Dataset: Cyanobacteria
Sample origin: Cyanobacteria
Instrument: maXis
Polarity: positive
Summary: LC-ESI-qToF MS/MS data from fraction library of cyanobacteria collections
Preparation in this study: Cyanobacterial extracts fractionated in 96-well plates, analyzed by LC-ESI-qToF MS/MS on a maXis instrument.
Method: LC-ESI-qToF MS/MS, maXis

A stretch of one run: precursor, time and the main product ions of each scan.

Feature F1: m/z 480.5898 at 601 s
{"peaks": [[155.0659, 44], [172.1139, 41], [193.0247, 39], [220.9337, 41], [222.1361, 46], [242.2825, 65], [243.2913, 52], [247.1506, 39], [256.2958, 100], [270.3202, 43], [440.0663, 53], [443.8183, 40], [452.3770, 66], [464.5315, 45]]}

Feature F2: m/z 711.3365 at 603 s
{"peaks": [[226.9523, 6], [237.1280, 8], [312.8397, 6], [579.4940, 6], [643.1561, 8], [643.2885, 100], [644.2880, 41], [645.2971, 9], [646.3004, 7], [665.2712, 25], [666.2749, 12], [667.2605, 9], [669.9069, 7], [683.2698, 8]]}

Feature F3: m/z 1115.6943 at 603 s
{"peaks": [[158.9582, 4], [162.0529, 4], [226.9504, 17], [447.2988, 4], [495.2987, 6], [528.3828, 4], [621.3054, 28], [622.3124, 7], [643.2862, 100], [644.2906, 53], [644.4044, 4], [645.2975, 11], [692.9942, 4], [1042.7767, 4]]}

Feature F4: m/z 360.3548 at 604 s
{"peaks": [[140.1496, 35], [158.9621, 93], [190.9808, 35], [199.0299, 59], [226.9532, 100], [227.9555, 37], [284.2871, 32], [290.1512, 44], [292.9166, 34], [293.2130, 40], [305.1619, 47], [358.3658, 96]]}

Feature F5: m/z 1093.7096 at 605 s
{"peaks": [[209.0364, 11], [226.9515, 25], [242.9322, 9], [317.7465, 10], [330.9365, 9], [433.9290, 9], [444.1055, 11], [584.2302, 9], [621.3026, 100], [622.3080, 29], [642.0818, 10], [643.2810, 14], [644.2878, 12], [1021.7999, 12]]}

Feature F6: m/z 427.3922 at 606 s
{"peaks": [[109.1008, 100], [140.1485, 36], [151.1436, 31], [226.9535, 99], [229.1593, 33], [260.2475, 30], [271.2035, 56], [311.3564, 36], [360.3189, 67], [393.3697, 80], [424.4858, 81], [425.2315, 33], [425.2961, 54], [425.4922, 54]]}

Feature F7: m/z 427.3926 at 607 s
{"peaks": [[95.0865, 36], [109.0991, 40], [119.0861, 28], [158.9658, 74], [226.9509, 100], [261.1698, 26], [271.2136, 26], [357.1476, 27], [360.3208, 44], [386.2580, 27], [411.3633, 31], [424.4866, 32], [425.2847, 35], [425.4989, 50]]}

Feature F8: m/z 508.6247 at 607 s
{"peaks": [[75.0151, 53], [252.1742, 50], [256.2922, 49], [344.2628, 52], [370.8436, 48], [374.3040, 54], [377.4016, 49], [424.3736, 83], [464.3249, 73], [473.3465, 63], [484.3797, 48], [505.3798, 53], [505.8247, 55], [506.3822, 100]]}

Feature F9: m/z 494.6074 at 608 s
{"peaks": [[132.9931, 21], [158.9623, 21], [226.9498, 100], [242.2859, 70], [270.3127, 38], [270.8134, 29], [270.9477, 23], [356.9326, 21], [362.3096, 23], [393.2973, 23], [450.3279, 24], [460.2727, 28], [476.5111, 23], [492.5496, 56]]}

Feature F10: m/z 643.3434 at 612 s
{"peaks": [[168.9334, 63], [219.1360, 58], [226.9518, 91], [270.3232, 84], [293.1595, 81], [309.9120, 56], [343.2227, 69], [362.9356, 61], [371.1581, 95], [528.3060, 56], [580.0365, 75], [640.4315, 63], [640.6404, 56], [641.3206, 100]]}

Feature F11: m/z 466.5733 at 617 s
{"peaks": [[167.0400, 59], [184.8847, 67], [214.2557, 90], [219.1707, 67], [226.9484, 100], [235.2059, 69], [259.1409, 65], [259.9102, 54], [264.1327, 57], [270.3257, 61], [331.9692, 58], [343.1959, 84], [395.3477, 58], [439.3177, 67]]}

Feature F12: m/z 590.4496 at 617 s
{"peaks": [[203.9046, 29], [221.1369, 27], [226.8845, 29], [250.1422, 100], [252.8724, 34], [336.9252, 32], [363.2493, 48], [388.8680, 34], [420.2686, 69], [421.2718, 44], [456.8354, 44], [504.3032, 26], [519.9819, 28], [570.8467, 30]]}

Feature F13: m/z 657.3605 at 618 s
{"peaks": [[226.9537, 49], [252.8709, 46], [308.2503, 50], [320.8658, 47], [361.1409, 40], [369.1749, 42], [398.8379, 47], [414.7776, 40], [469.1940, 44], [489.3365, 50], [539.2395, 59], [585.2817, 100], [586.2819, 90], [591.3947, 43]]}

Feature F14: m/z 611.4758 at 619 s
{"peaks": [[208.0027, 54], [242.8958, 53], [362.9279, 65], [381.1954, 75], [393.3612, 54], [404.9128, 77], [434.2496, 54], [446.8914, 58], [573.8853, 75], [604.0095, 63], [608.4088, 68], [608.9408, 100], [609.3820, 62], [609.5284, 58]]}

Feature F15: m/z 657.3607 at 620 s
{"peaks": [[184.8910, 70], [228.0403, 28], [484.2331, 35], [504.9479, 34], [522.8682, 26], [539.2424, 100], [540.2473, 64], [543.7748, 28], [555.2301, 44], [555.2864, 26], [585.2795, 45], [586.2814, 43], [587.2852, 30], [654.4908, 31]]}

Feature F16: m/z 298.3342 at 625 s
{"peaks": [[168.1556, 43], [184.8843, 100], [206.1157, 40], [219.0974, 37], [234.1471, 36], [237.1864, 41], [240.2329, 42], [252.8707, 46], [257.2394, 41], [290.7080, 34]]}

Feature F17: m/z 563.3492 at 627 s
{"peaks": [[226.9506, 100], [362.9251, 88], [430.9153, 44], [433.1963, 42], [433.2297, 42], [434.2455, 48], [435.2524, 73], [447.2166, 76], [448.2168, 38], [507.2751, 47], [517.2592, 32], [535.2711, 90], [536.3143, 41], [561.2847, 64]]}

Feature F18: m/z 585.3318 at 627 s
{"peaks": [[158.9592, 35], [226.9490, 100], [285.2682, 28], [307.1889, 37], [364.9393, 41], [379.7318, 43], [430.9054, 28], [498.9028, 37], [548.3331, 36], [553.8755, 32], [582.4017, 70], [582.9029, 53], [583.3854, 37], [583.4351, 32]]}

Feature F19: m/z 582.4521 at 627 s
{"peaks": [[134.9970, 62], [158.9596, 69], [194.1177, 83], [226.9506, 100], [242.9337, 58], [256.2665, 57], [356.6699, 65], [362.9319, 71], [379.9105, 64], [430.9054, 65], [446.8741, 69], [469.3545, 57], [580.4089, 57], [580.6560, 60]]}

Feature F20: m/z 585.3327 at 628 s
{"peaks": [[107.9697, 26], [226.9530, 38], [276.0786, 18], [277.2104, 17], [282.3123, 16], [379.9188, 40], [517.1425, 17], [519.3484, 19], [553.8810, 23], [582.4023, 100], [582.9059, 26], [583.2950, 24], [583.4041, 40], [583.4851, 18]]}

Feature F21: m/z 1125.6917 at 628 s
{"peaks": [[226.9548, 6], [562.2948, 12], [563.3007, 100], [564.3037, 51], [565.3088, 8], [635.3214, 5]]}

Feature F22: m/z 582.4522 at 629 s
{"peaks": [[146.1154, 57], [158.9661, 100], [226.9535, 82], [227.9504, 45], [252.8795, 48], [308.8901, 45], [310.8866, 48], [352.8329, 45], [446.8897, 54], [447.9006, 70], [457.1288, 66], [547.3445, 57], [567.2980, 45], [580.6375, 61]]}

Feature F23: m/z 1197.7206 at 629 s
{"peaks": [[208.9423, 7], [226.9485, 16], [301.1720, 8], [362.9305, 9], [430.9097, 7], [449.9187, 8], [563.3008, 100], [563.7491, 8], [564.3044, 74], [565.3079, 14], [566.3052, 9], [635.3220, 80], [636.3274, 33], [637.3282, 14]]}

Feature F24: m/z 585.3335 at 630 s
{"peaks": [[226.9510, 45], [243.9483, 41], [265.1693, 42], [379.9225, 38], [504.8052, 40], [522.2272, 54], [554.3729, 40], [554.8602, 51], [557.2906, 38], [557.3376, 52], [558.3010, 37], [582.3987, 100], [582.9095, 50], [583.4085, 55]]}

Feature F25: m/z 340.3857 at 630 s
{"peaks": [[102.0651, 39], [109.1119, 40], [123.0797, 32], [142.1215, 44], [143.9062, 28], [156.1405, 34], [177.1648, 32], [212.1992, 43], [233.2227, 30], [240.2301, 30], [298.3127, 30], [305.3091, 30], [325.3941, 35], [338.3429, 100]]}

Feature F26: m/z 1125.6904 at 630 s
{"peaks": [[158.9618, 4], [226.9515, 13], [375.9460, 4], [377.0850, 4], [437.1779, 3], [555.9246, 4], [562.2905, 10], [563.3015, 100], [564.3047, 43], [565.3039, 11], [566.8859, 4], [615.2552, 4], [635.3185, 10], [636.3163, 4]]}

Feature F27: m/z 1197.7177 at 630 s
{"peaks": [[158.9635, 9], [226.9507, 23], [242.9238, 12], [293.8959, 9], [362.9303, 11], [562.2912, 13], [563.2995, 100], [564.2993, 26], [634.8857, 8], [635.3228, 50], [636.3187, 11], [637.3420, 10], [657.2984, 8], [1059.7953, 10]]}

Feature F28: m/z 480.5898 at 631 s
{"peaks": [[149.0571, 71], [226.0646, 66], [226.9510, 59], [242.2895, 85], [268.2953, 66], [269.3001, 66], [328.1815, 65], [389.2088, 81], [408.9588, 63], [441.2947, 100], [449.1109, 60], [450.7274, 65], [459.2411, 66], [478.4251, 59]]}

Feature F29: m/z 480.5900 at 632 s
{"peaks": [[158.9660, 55], [173.0231, 31], [226.9491, 30], [245.2239, 33], [259.3047, 30], [276.9650, 32], [297.9654, 29], [333.7813, 30], [343.1456, 29], [387.8477, 38], [400.7433, 33], [400.9107, 37], [441.2933, 100], [445.7730, 32]]}

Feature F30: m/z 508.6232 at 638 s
{"peaks": [[102.0871, 59], [146.0768, 60], [226.9499, 100], [269.8652, 73], [282.3155, 65], [306.8929, 60], [358.0846, 57], [361.3754, 59], [372.9579, 57], [431.1661, 63], [452.4037, 93], [479.7664, 69], [480.4034, 85], [506.5692, 63]]}
